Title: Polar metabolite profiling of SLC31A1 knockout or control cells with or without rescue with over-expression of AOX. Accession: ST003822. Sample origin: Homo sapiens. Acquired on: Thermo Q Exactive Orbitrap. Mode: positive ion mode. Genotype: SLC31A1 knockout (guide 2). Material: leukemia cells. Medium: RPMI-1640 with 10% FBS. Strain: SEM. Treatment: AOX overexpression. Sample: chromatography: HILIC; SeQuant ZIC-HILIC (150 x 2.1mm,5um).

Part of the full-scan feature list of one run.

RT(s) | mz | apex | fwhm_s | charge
264 | 182.129 | 6.6e4 | 10 | -
264 | 753.553 | 5.3e4 | 29 | -
264 | 202.180 | 4.2e4 | 18 | -
264 | 763.591 | 3.6e4 | 12 | -
265 | 241.155 | 1.2e5 | 28 | -
265 | 290.094 | 3.8e4 | 16 | -
265 | 744.585 | 3.5e4 | 7 | -
265 | 785.581 | 3.0e4 | 9 | -
267 | 202.107 | 1.2e5 | 91 | -
267 | 836.604 | 4.6e4 | 18 | -
267 | 169.133 | 4.6e4 | 26 | -
267 | 813.613 | 4.3e4 | 25 | -
267 | 706.532 | 4.1e4 | 10 | -
267 | 147.055 | 3.6e4 | 10 | -
267 | 871.935 | 3.3e4 | 15 | -
268 | 192.087 | 1.7e5 | 31 | -
268 | 187.180 | 1.6e5 | 16 | -
268 | 809.893 | 5.8e4 | 18 | -
268 | 735.567 | 4.0e4 | 16 | -
268 | 229.154 | 3.8e4 | 19 | -
268 | 339.128 | 3.7e4 | 7 | -
269 | 230.113 | 2.6e5 | 19 | -
269 | 301.102 | 1.4e5 | 93 | -
269 | 286.103 | 3.5e4 | 18 | -
271 | 413.993 | 3.1e5 | 6 | -
271 | 940.997 | 3.0e4 | 12 | -
271 | 283.174 | 3.0e4 | 10 | -
272 | 256.129 | 5.6e4 | 10 | -
272 | 413.774 | 5.6e4 | 19 | -
272 | 232.107 | 4.4e4 | 34 | -
272 | 228.232 | 4.0e4 | 22 | -
272 | 277.081 | 3.7e4 | 18 | -
274 | 187.108 | 1.4e5 | 31 | -
274 | 257.113 | 4.8e4 | 18 | -
274 | 172.072 | 3.1e4 | 37 | -
275 | 262.092 | 2.4e5 | 21 | 1
275 | 150.065 | 4.8e4 | 26 | -
275 | 129.108 | 3.8e4 | 18 | -
275 | 205.071 | 3.5e4 | 22 | -
277 | 154.097 | 1.1e5 | 19 | -
277 | 212.164 | 5.0e4 | 57 | -
277 | 176.071 | 4.1e4 | 25 | -
277 | 199.108 | 3.7e4 | 26 | -
277 | 148.066 | 3.5e4 | 7 | -
277 | 150.026 | 2.9e4 | 10 | -
278 | 169.085 | 4.4e4 | 13 | -
278 | 211.108 | 4.0e4 | 13 | -
278 | 185.159 | 3.8e4 | 43 | -
278 | 344.226 | 3.0e4 | 12 | -
280 | 414.033 | 2.7e5 | 81 | 1
280 | 149.064 | 2.5e5 | 78 | -
280 | 413.967 | 1.5e5 | 79 | -
280 | 187.079 | 7.8e4 | 29 | -
280 | 125.066 | 4.2e4 | 19 | -
280 | 572.083 | 4.0e4 | 12 | -
280 | 198.185 | 3.5e4 | 31 | -
281 | 88.076 | 4.2e5 | 6 | -
281 | 278.113 | 2.4e5 | 26 | 1
283 | 414.050 | 5.3e4 | 24 | -
283 | 207.113 | 4.3e4 | 24 | -
283 | 352.320 | 3.2e4 | 9 | -
283 | 261.087 | 3.0e4 | 18 | -
284 | 128.101 | 2.9e5 | 24 | -
284 | 89.995 | 2.0e5 | 13 | -
284 | 111.081 | 9.9e4 | 22 | -
284 | 217.140 | 9.3e4 | 21 | -
284 | 185.085 | 7.9e4 | 24 | -
284 | 152.107 | 6.2e4 | 32 | -
284 | 158.090 | 5.5e4 | 25 | -
284 | 231.124 | 5.1e4 | 29 | -
284 | 163.133 | 4.9e4 | 60 | -
284 | 131.049 | 4.6e4 | 15 | -
284 | 103.054 | 3.7e4 | 15 | -
284 | 303.118 | 3.7e4 | 16 | -
284 | 178.118 | 3.2e4 | 16 | -
286 | 138.055 | 1.5e5 | 75 | -
286 | 417.996 | 8.3e4 | 49 | -
286 | 240.086 | 6.0e4 | 94 | -
286 | 173.038 | 5.1e4 | 18 | -
286 | 175.116 | 3.9e4 | 12 | -
286 | 85.028 | 3.5e4 | 32 | -
287 | 396.977 | 8.2e4 | 71 | -
287 | 142.074 | 4.6e4 | 29 | -
287 | 185.104 | 3.2e4 | 21 | -
287 | 167.034 | 2.9e4 | 21 | -
289 | 337.030 | 2.6e5 | 62 | -
289 | 124.087 | 1.9e5 | 26 | -
289 | 810.002 | 1.6e5 | 16 | -
289 | 545.036 | 1.4e5 | 78 | -
289 | 222.097 | 1.2e5 | 7 | -
289 | 203.074 | 1.1e5 | 21 | -
289 | 118.065 | 9.2e4 | 28 | -
289 | 185.083 | 9.0e4 | 40 | -
289 | 273.119 | 8.7e4 | 25 | -
289 | 140.079 | 7.3e4 | 22 | -
289 | 156.085 | 6.1e4 | 102 | -
289 | 103.039 | 5.9e4 | 19 | -
289 | 274.274 | 4.7e4 | 18 | -
289 | 350.985 | 4.1e4 | 24 | -
289 | 216.123 | 3.5e4 | 13 | -
289 | 169.069 | 3.5e4 | 15 | -
290 | 199.116 | 4.7e4 | 31 | -
290 | 121.069 | 4.1e4 | 38 | -
290 | 123.080 | 3.6e4 | 25 | -
290 | 172.108 | 3.2e4 | 19 | -
290 | 196.126 | 2.9e4 | 25 | -
292 | 130.159 | 4.1e5 | 24 | -
292 | 221.121 | 2.7e5 | 88 | -
292 | 144.175 | 4.5e4 | 22 | -
292 | 199.071 | 4.1e4 | 7 | -
292 | 212.149 | 3.4e4 | 18 | -
293 | 342.128 | 3.9e4 | 21 | -
293 | 268.104 | 3.8e4 | 10 | -
293 | 114.055 | 3.2e4 | 31 | -
294 | 198.149 | 3.5e4 | 10 | -
294 | 201.124 | 3.1e4 | 15 | -
296 | 184.097 | 6.5e4 | 84 | -
296 | 352.320 | 3.0e4 | 10 | -
297 | 179.081 | 9.8e4 | 38 | -
297 | 103.500 | 8.1e4 | 87 | -
297 | 413.787 | 6.3e4 | 37 | -
297 | 131.162 | 3.3e4 | 15 | -
299 | 90.108 | 2.3e5 | 65 | -
299 | 139.119 | 1.5e5 | 4 | -
299 | 940.001 | 1.2e5 | 32 | -
299 | 90.218 | 7.3e4 | 69 | -
299 | 319.019 | 6.1e4 | 72 | -
299 | 90.219 | 4.2e4 | 49 | -
299 | 338.034 | 3.2e4 | 25 | -
299 | 871.935 | 3.0e4 | 12 | -
300 | 247.092 | 4.4e5 | 31 | 1
300 | 134.081 | 9.2e4 | 35 | -
300 | 546.029 | 7.3e4 | 46 | -
300 | 242.077 | 5.8e4 | 22 | -
300 | 309.126 | 5.3e4 | 18 | -
300 | 245.095 | 3.3e4 | 34 | -
302 | 89.071 | 3.6e4 | 25 | -
303 | 124.021 | 7.2e4 | 52 | -
303 | 385.068 | 4.0e4 | 9 | -
303 | 288.071 | 3.7e4 | 40 | -
303 | 492.984 | 3.5e4 | 9 | -
303 | 256.081 | 3.4e4 | 7 | -
303 | 501.002 | 3.2e4 | 40 | -
303 | 276.078 | 3.1e4 | 13 | -
303 | 151.050 | 2.9e4 | 16 | -
305 | 157.061 | 2.9e5 | 65 | -
305 | 169.061 | 9.6e4 | 63 | -
305 | 415.036 | 5.3e4 | 18 | -
305 | 185.056 | 5.0e4 | 44 | -
306 | 198.087 | 8.8e4 | 25 | -
306 | 286.055 | 5.5e4 | 28 | -
306 | 370.123 | 5.0e4 | 32 | -
306 | 175.090 | 4.0e4 | 19 | -
306 | 150.065 | 3.1e4 | 13 | -
308 | 810.033 | 9.3e4 | 43 | -
308 | 127.050 | 5.5e4 | 81 | -
308 | 414.235 | 5.3e4 | 12 | -
308 | 452.321 | 4.8e4 | 77 | -
308 | 398.975 | 4.6e4 | 22 | -
308 | 168.123 | 3.9e4 | 22 | -
308 | 157.134 | 3.8e4 | 9 | -
308 | 308.096 | 3.3e4 | 16 | -
308 | 234.133 | 2.8e4 | 21 | -
309 | 148.097 | 1.4e5 | 22 | -
309 | 144.102 | 7.7e4 | 22 | -
309 | 140.107 | 5.7e4 | 37 | -
309 | 169.973 | 5.2e4 | 63 | -
309 | 274.274 | 4.0e4 | 21 | -
309 | 123.080 | 3.3e4 | 9 | -
309 | 279.116 | 3.0e4 | 19 | -
309 | 126.074 | 2.9e4 | 13 | -
311 | 810.002 | 1.2e5 | 10 | -
311 | 382.069 | 6.7e4 | 31 | -
311 | 214.032 | 4.3e4 | 38 | -
311 | 255.097 | 3.6e4 | 29 | -
311 | 304.299 | 3.5e4 | 15 | -
312 | 246.097 | 4.5e4 | 28 | -
314 | 209.059 | 1.4e5 | 29 | -
314 | 286.103 | 8.0e4 | 53 | -
314 | 403.003 | 7.2e4 | 25 | -
314 | 140.071 | 5.1e4 | 111 | -
314 | 535.091 | 4.9e4 | 9 | -
315 | 132.097 | 6.7e4 | 32 | -
315 | 423.150 | 4.4e4 | 40 | -
315 | 139.075 | 3.9e4 | 10 | -
315 | 156.029 | 3.6e4 | 7 | -
315 | 226.132 | 3.1e4 | 10 | -
317 | 242.066 | 2.5e5 | 24 | -
317 | 275.076 | 2.4e5 | 24 | -
317 | 157.043 | 1.9e5 | 28 | -
317 | 176.092 | 1.3e5 | 25 | -
317 | 304.065 | 1.1e5 | 24 | -
317 | 132.105 | 1.0e5 | 13 | -
317 | 395.070 | 9.7e4 | 12 | -
317 | 528.074 | 7.8e4 | 19 | -
317 | 180.146 | 7.8e4 | 50 | -
317 | 526.022 | 6.5e4 | 19 | -
317 | 345.086 | 5.8e4 | 13 | -
317 | 251.102 | 4.9e4 | 77 | -
317 | 261.060 | 4.5e4 | 29 | -
